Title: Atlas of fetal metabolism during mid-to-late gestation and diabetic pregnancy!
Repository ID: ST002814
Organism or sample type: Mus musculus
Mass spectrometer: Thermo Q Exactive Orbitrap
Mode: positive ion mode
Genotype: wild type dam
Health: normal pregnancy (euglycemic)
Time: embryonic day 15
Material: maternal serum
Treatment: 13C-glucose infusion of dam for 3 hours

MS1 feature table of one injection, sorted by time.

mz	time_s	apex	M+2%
357.2060	545	5.7e4	-
294.0824	545	4.2e4	-
624.9726	545	3.3e4	-
777.3940	545	3.2e4	-
208.1902	545	2.9e4	-
292.9678	548	2.5e5	-
146.0444	548	2.4e5	-
526.9968	548	1.2e5	-
256.9271	548	9.2e4	-
608.9957	548	6.5e4	-
136.0212	548	6.4e4	-
756.1921	548	3.4e4	-
217.0813	548	2.9e4	-
214.0316	551	3.2e5	-
293.1660	551	1.4e5	-
280.0480	551	7.3e4	-
358.8751	551	7.0e4	-
131.1176	554	6.4e4	-
278.9093	554	5.8e4	-
728.9532	554	5.2e4	-
240.9243	554	4.7e4	-
338.9003	554	2.8e4	-
102.0915	554	2.4e4	-
511.0194	557	3.1e5	12
353.1327	557	1.3e5	-
650.9509	557	3.7e4	-
799.5277	557	3.5e4	-
186.1484	557	2.9e4	-
205.1541	561	7.8e4	-
777.4255	561	5.9e4	-
212.0153	561	5.8e4	-
207.1586	561	3.9e4	-
155.1063	561	2.5e4	-
295.1488	564	3.4e5	13
301.1689	564	2.5e5	-
340.1806	564	1.5e5	-
342.1873	564	1.2e5	-
312.1743	564	8.8e4	-
314.1812	564	8.3e4	-
142.9477	564	5.3e4	-
